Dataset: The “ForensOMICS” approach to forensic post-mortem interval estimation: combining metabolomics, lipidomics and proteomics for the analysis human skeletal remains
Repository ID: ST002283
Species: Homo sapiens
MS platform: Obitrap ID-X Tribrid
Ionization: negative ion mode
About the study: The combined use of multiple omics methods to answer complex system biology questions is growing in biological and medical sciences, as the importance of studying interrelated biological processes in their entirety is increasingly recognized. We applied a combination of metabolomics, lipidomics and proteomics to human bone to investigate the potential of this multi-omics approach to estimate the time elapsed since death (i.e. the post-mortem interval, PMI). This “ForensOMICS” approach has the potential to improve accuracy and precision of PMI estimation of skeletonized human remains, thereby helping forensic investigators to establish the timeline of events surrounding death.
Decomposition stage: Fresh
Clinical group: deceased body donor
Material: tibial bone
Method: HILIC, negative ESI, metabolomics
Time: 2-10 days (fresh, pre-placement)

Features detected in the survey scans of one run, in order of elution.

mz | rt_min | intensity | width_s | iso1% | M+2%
572.850 | 8.20 | 5.5e4 | 41 | - | -
578.866 | 8.20 | 4.6e4 | 45 | - | -
421.279 | 8.20 | 3.0e4 | 19 | - | -
1019.699 | 8.21 | 5.9e4 | 34 | - | -
510.879 | 8.21 | 5.7e4 | 12 | - | -
942.710 | 8.21 | 4.9e4 | 9 | - | -
886.460 | 8.21 | 3.2e4 | 17 | - | -
769.579 | 8.21 | 3.2e4 | 6 | - | -
723.575 | 8.22 | 1.2e5 | 5 | 44 | -
831.560 | 8.22 | 6.3e4 | 16 | - | -
1027.703 | 8.22 | 5.5e4 | 39 | 89 | -
640.837 | 8.22 | 4.0e4 | 14 | - | -
763.457 | 8.22 | 3.2e4 | 14 | - | -
674.393 | 8.22 | 3.2e4 | 18 | - | -
611.542 | 8.22 | 3.0e4 | 8 | - | -
609.344 | 8.23 | 1.4e5 | 6 | 58 | -
891.652 | 8.23 | 7.1e4 | 7 | 83 | -
933.660 | 8.23 | 6.4e4 | 18 | - | -
565.340 | 8.23 | 5.1e4 | 3 | - | -
601.514 | 8.23 | 4.5e4 | 4 | - | -
1082.696 | 8.23 | 4.1e4 | 5 | 96 | -
710.563 | 8.23 | 3.9e4 | 5 | - | -
683.311 | 8.23 | 3.3e4 | 14 | - | -
599.318 | 8.24 | 5.1e4 | 4 | - | -
1027.584 | 8.24 | 3.0e4 | 5 | - | -
965.614 | 8.25 | 1.2e5 | 5 | 61 | -
709.560 | 8.25 | 8.6e4 | 5 | - | -
817.578 | 8.25 | 8.0e4 | 6 | 50 | -
874.572 | 8.25 | 7.6e4 | 5 | 38 | -
795.558 | 8.25 | 6.7e4 | 4 | 59 | -
876.624 | 8.25 | 5.8e4 | 3 | - | -
622.539 | 8.25 | 5.4e4 | 7 | - | -
1033.602 | 8.25 | 5.0e4 | 5 | - | -
726.542 | 8.25 | 4.4e4 | 5 | - | -
873.564 | 8.25 | 4.1e4 | 3 | - | -
1183.950 | 8.25 | 4.0e4 | 4 | - | -
1037.725 | 8.25 | 3.7e4 | 7 | - | -
881.628 | 8.25 | 3.6e4 | 16 | - | -
721.410 | 8.25 | 3.6e4 | 33 | - | -
700.444 | 8.25 | 3.4e4 | 24 | - | -
773.567 | 8.25 | 3.4e4 | 5 | - | -
1069.863 | 8.25 | 3.4e4 | 5 | - | -
611.381 | 8.25 | 2.9e4 | 7 | - | -
901.637 | 8.26 | 5.0e4 | 19 | 80 | -
967.683 | 8.26 | 3.9e4 | 22 | 93 | -
489.285 | 8.26 | 3.1e4 | 17 | - | -
916.654 | 8.26 | 2.9e4 | 22 | - | -
918.671 | 8.27 | 1.3e5 | 7 | 45 | -
933.582 | 8.28 | 7.7e4 | 6 | 57 | -
489.342 | 8.28 | 3.4e4 | 67 | - | -
861.668 | 8.28 | 3.1e4 | 6 | - | -
821.612 | 8.29 | 1.5e5 | 11 | 69 | -
899.580 | 8.29 | 1.5e5 | 6 | - | -
835.589 | 8.29 | 1.3e5 | 4 | 68 | -
1007.588 | 8.29 | 8.5e4 | 5 | 48 | -
861.582 | 8.29 | 8.0e4 | 3 | - | -
821.569 | 8.29 | 7.0e4 | 6 | 84 | -
894.567 | 8.29 | 4.6e4 | 4 | 78 | -
844.595 | 8.29 | 4.1e4 | 11 | - | -
948.657 | 8.29 | 3.7e4 | 6 | - | -
799.583 | 8.30 | 1.2e5 | 5 | 61 | 39
1095.879 | 8.30 | 1.0e5 | 5 | - | -
743.600 | 8.30 | 9.1e4 | 6 | - | -
416.282 | 8.30 | 8.7e4 | 62 | - | -
967.567 | 8.30 | 5.6e4 | 5 | 69 | -
907.642 | 8.30 | 5.4e4 | 16 | - | -
1001.569 | 8.30 | 4.5e4 | 5 | 62 | -
739.534 | 8.30 | 4.5e4 | 7 | - | -
793.597 | 8.31 | 1.2e5 | 5 | 50 | -
851.622 | 8.31 | 7.0e4 | 6 | - | -
1062.742 | 8.31 | 6.6e4 | 3 | - | -
644.379 | 8.31 | 6.1e4 | 49 | - | -
961.550 | 8.31 | 4.7e4 | 4 | 60 | -
1167.920 | 8.31 | 4.4e4 | 5 | 81 | -
1069.557 | 8.31 | 4.2e4 | 5 | - | -
520.391 | 8.31 | 4.0e4 | 49 | - | -
1097.883 | 8.31 | 3.5e4 | 5 | - | -
1101.695 | 8.31 | 3.2e4 | 11 | - | -
929.571 | 8.31 | 3.1e4 | 4 | - | -
1035.554 | 8.31 | 3.0e4 | 3 | - | -
840.469 | 8.32 | 3.2e4 | 21 | - | -
488.321 | 8.32 | 3.0e4 | 29 | - | -
369.157 | 8.33 | 1.4e5 | 313 | - | -
1053.600 | 8.33 | 9.4e4 | 6 | 63 | -
531.371 | 8.33 | 5.7e4 | 31 | - | -
981.599 | 8.33 | 5.2e4 | 6 | - | -
477.342 | 8.33 | 5.0e4 | 14 | - | -
929.705 | 8.33 | 4.8e4 | 21 | - | -
744.603 | 8.33 | 4.4e4 | 6 | - | -
807.426 | 8.33 | 3.2e4 | 8 | - | -
592.529 | 8.34 | 6.7e4 | 4 | 46 | -
1073.745 | 8.34 | 4.7e4 | 37 | - | -
827.598 | 8.34 | 4.4e4 | 4 | - | -
661.399 | 8.34 | 3.8e4 | 7 | - | -
1049.586 | 8.34 | 3.7e4 | 4 | - | -
601.376 | 8.34 | 3.5e4 | 11 | - | -
995.765 | 8.34 | 3.4e4 | 18 | - | -
823.663 | 8.34 | 3.3e4 | 5 | - | -
791.405 | 8.34 | 3.1e4 | 6 | - | -
1059.617 | 8.34 | 1.3e5 | 5 | 71 | 17
